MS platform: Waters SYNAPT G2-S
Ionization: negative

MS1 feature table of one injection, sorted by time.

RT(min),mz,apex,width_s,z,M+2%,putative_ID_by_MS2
5.75,493.168,1.6e3,20,-,-,
5.80,383.171,8.9e3,20,-,-,
5.80,375.166,3.0e3,17,-,-,
5.86,401.145,5.0e3,28,1,-,
5.86,385.150,3.9e3,33,-,-,
5.86,317.124,3.3e3,29,-,-,
5.86,415.159,2.9e3,25,1,-,
5.86,423.128,2.4e3,32,-,-,
5.86,385.112,2.2e3,20,-,-,
5.86,213.023,2.0e3,24,-,-,
5.94,198.114,3.6e4,17,-,-,
5.94,239.129,1.2e4,17,-,-,
5.94,243.124,6.1e3,25,-,-,
5.94,403.160,3.8e3,29,-,-,
5.94,287.149,3.0e3,17,-,-,
5.94,265.106,2.5e3,28,-,-,
5.94,425.144,1.6e3,25,-,-,
6.00,609.253,4.7e4,17,-,-,
6.00,387.166,1.4e4,25,-,-,
6.00,199.098,1.1e4,17,-,-,
6.00,345.155,6.8e3,22,-,-,
6.00,449.202,3.0e3,17,-,-,
6.00,409.148,2.9e3,32,-,-,
6.00,537.232,2.3e3,41,-,-,
6.00,363.204,1.9e3,17,-,-,
6.00,185.118,1.7e3,17,-,-,
6.08,445.207,1.5e4,17,1,-,
6.08,453.175,4.1e3,20,-,-,
6.08,225.113,3.9e3,17,-,-,
6.08,448.161,3.0e3,20,-,-,
6.08,263.128,2.2e3,37,-,-,
6.08,513.195,2.1e3,17,-,-,
6.08,542.141,1.6e3,17,-,-,
6.08,401.182,1.6e3,61,-,-,
6.14,201.113,2.2e4,17,-,-,C10H17O4-
6.14,411.202,2.0e4,17,1,-,
6.14,431.228,1.5e4,17,1,-,
6.14,383.153,1.1e4,16,-,-,
6.14,503.191,1.1e4,17,1,9,
6.14,223.095,9.3e3,20,-,-,
6.14,407.192,3.3e3,17,1,-,
6.14,479.189,3.3e3,17,-,-,
6.14,499.215,2.2e3,20,-,-,
6.14,139.113,2.2e3,13,-,-,
6.14,291.084,1.6e3,22,-,-,
6.22,539.249,1.4e6,12,1,-,
6.22,607.237,3.7e4,25,-,-,
6.22,431.192,1.9e4,16,1,-,
6.22,577.226,1.1e4,25,-,-,
6.22,389.181,1.1e4,46,-,-,
6.22,509.238,7.2e3,20,1,-,
6.22,473.202,3.0e3,20,-,-,
6.22,387.203,2.5e3,24,-,-,
6.22,411.164,2.4e3,54,-,-,
6.22,497.238,1.9e3,25,-,-,
6.22,131.035,1.7e3,32,-,-,
6.28,327.145,1.5e4,16,1,-,
6.28,477.212,1.4e4,20,-,-,
6.28,457.171,1.4e4,24,-,-,
6.28,548.307,1.3e4,17,1,-,
6.28,267.123,1.0e4,17,-,-,
6.28,527.285,7.8e3,25,1,9,
6.28,425.181,6.9e3,20,-,-,
6.28,235.095,5.3e3,25,-,-,
6.28,155.108,5.2e3,25,-,-,
6.28,503.249,4.7e3,29,-,-,
6.28,167.108,2.4e3,17,-,-,
6.28,289.106,2.2e3,16,-,-,
6.28,246.075,1.6e3,24,-,-,
6.34,541.265,9.9e5,12,1,-,
6.34,273.171,1.9e4,16,-,-,
6.34,213.113,1.6e4,25,-,-,C11H17O4-
6.34,341.124,1.2e4,16,-,-,
6.34,269.175,5.2e3,16,-,-,
6.34,441.175,4.5e3,24,-,-,
6.34,538.233,4.1e3,24,-,-,
6.34,409.111,3.8e3,24,-,-,
6.34,593.256,3.6e3,41,-,-,
6.34,475.217,2.3e3,29,-,-,
6.34,405.176,2.2e3,25,-,-,
6.34,341.158,1.9e3,16,-,-,
6.34,487.218,1.6e3,29,-,-,
6.42,511.254,8.5e4,17,1,-,
6.42,353.089,2.4e4,17,-,-,
6.42,387.165,1.9e4,17,1,-,
6.42,319.139,5.9e3,29,-,-,
6.42,507.207,5.0e3,24,1,12,
6.42,257.175,4.6e3,17,-,-,
6.42,257.139,4.2e3,20,-,-,
6.42,193.035,3.2e3,17,-,-,
6.42,165.092,3.0e3,24,-,-,
6.42,255.160,2.6e3,42,-,-,
6.42,387.127,2.5e3,24,-,-,
6.42,525.233,2.1e3,20,-,-,
6.42,285.172,2.0e3,17,-,-,
6.42,346.169,1.9e3,20,-,-,
6.42,233.080,1.7e3,25,-,-,
6.42,359.172,1.6e3,25,-,-,
6.48,329.160,1.4e5,12,1,2,
6.48,481.243,5.8e4,13,1,-,C25H37O9-
6.48,343.139,1.9e4,34,1,-,
6.48,464.300,1.2e4,20,-,-,
6.48,397.147,1.1e4,17,-,-,
6.48,113.024,8.2e3,66,-,-,
6.48,269.139,6.5e3,17,-,-,
6.48,549.230,5.9e3,13,-,-,
6.48,511.289,5.8e3,25,-,-,
6.48,366.101,5.6e3,12,-,-,
6.48,377.217,5.0e3,20,1,-,
6.48,411.126,4.2e3,46,-,-,
6.48,477.233,4.1e3,41,-,-,
6.48,463.253,3.8e3,12,-,-,
6.48,550.232,3.8e3,29,-,-,
6.48,290.143,3.1e3,25,-,-,
6.48,403.196,2.8e3,34,-,-,
6.48,455.154,2.4e3,37,-,-,
6.48,531.279,2.3e3,36,-,-,
6.48,447.222,2.2e3,46,1,-,
6.48,445.244,2.1e3,25,-,-,
6.48,417.175,1.9e3,29,-,-,
6.48,485.238,1.8e3,66,-,-,
6.48,291.122,1.7e3,20,-,-,
6.56,407.279,1.2e5,17,-,-,C24H39O5-
6.56,433.207,8.0e4,17,1,-,
6.56,479.228,2.4e4,17,1,-,
6.56,528.261,1.9e4,20,1,-,
6.56,629.352,1.6e4,17,1,-,
6.56,455.190,1.2e4,17,1,-,
6.56,385.168,1.0e4,20,1,-,
6.56,429.175,7.2e3,17,1,-,
6.56,225.113,4.7e3,29,-,-,
6.56,641.348,2.9e3,46,-,-,
6.56,547.214,2.8e3,25,-,-,
6.56,497.200,2.4e3,29,-,-,
6.56,533.296,2.3e3,29,-,-,
6.56,461.274,2.2e3,24,-,-,
6.56,211.134,2.1e3,17,-,-,
6.56,390.184,2.1e3,25,-,-,
6.56,253.144,1.9e3,34,-,-,
6.56,473.238,1.8e3,33,-,-,
6.56,551.246,1.8e3,29,-,-,
6.56,317.159,1.6e3,17,-,-,
6.56,373.185,1.6e3,34,-,-,
6.62,523.254,2.9e4,13,-,-,
6.62,505.265,2.7e4,20,1,-,
6.62,443.192,6.2e3,20,-,-,
6.62,483.258,5.9e3,29,1,-,
6.62,267.124,4.6e3,13,-,-,
6.62,331.139,3.1e3,29,-,-,
6.62,215.129,2.6e3,12,-,-,
6.62,412.206,2.5e3,20,-,-,
6.62,627.336,2.4e3,20,-,-,
6.62,479.190,2.2e3,17,-,-,
6.62,530.295,2.1e3,37,-,-,
6.62,299.186,2.1e3,42,-,-,
6.62,485.274,1.7e3,33,-,-,
6.62,387.238,1.6e3,24,-,-,
6.62,481.167,1.5e3,17,-,-,
6.71,581.295,2.8e4,16,-,-,
6.71,525.269,2.3e4,20,1,-,
6.71,391.196,2.2e4,12,-,-,
6.71,441.175,1.6e4,20,-,-,
6.71,643.370,9.4e3,16,1,-,
6.71,300.127,9.3e3,16,-,-,
6.71,413.180,8.2e3,20,1,-,
6.71,459.222,7.1e3,24,1,-,
6.71,463.232,6.5e3,20,-,-,
6.71,527.248,5.2e3,25,-,-,
6.71,487.254,4.0e3,37,1,-,
6.71,467.191,3.6e3,24,-,-,
6.71,281.140,2.3e3,20,-,-,
6.71,507.221,2.3e3,20,-,-,
6.71,427.233,1.7e3,41,-,-,
6.71,365.123,1.6e3,20,-,-,
6.71,483.184,1.6e3,17,-,-,
6.71,610.357,1.6e3,29,-,-,
6.76,427.196,1.7e4,17,1,-,
6.76,227.128,8.8e3,17,-,-,
6.76,623.343,7.0e3,24,-,-,
6.76,532.311,6.1e3,20,-,-,
6.76,405.212,4.3e3,20,1,-,
6.76,249.110,2.6e3,29,-,-,
6.76,435.126,2.0e3,25,-,-,
6.76,391.232,1.9e3,20,-,-,
6.76,530.268,1.8e3,25,-,-,
6.76,349.202,1.7e3,34,-,-,
6.76,383.170,1.6e3,20,-,-,
6.76,495.184,1.6e3,29,-,-,
6.76,557.295,1.6e3,16,-,-,
6.76,429.248,1.6e3,37,1,-,
6.82,407.279,4.5e5,16,1,-,
6.82,481.206,5.1e4,16,-,-,
6.82,475.267,4.1e4,29,-,-,
6.82,435.223,3.9e4,20,1,3,
6.82,429.212,3.9e4,16,1,-,
6.82,453.285,2.5e4,20,-,-,
6.82,457.206,1.2e4,16,1,-,
6.82,467.264,1.0e4,12,-,-,
6.82,297.181,8.9e3,16,-,-,
6.82,271.154,5.3e3,24,-,-,
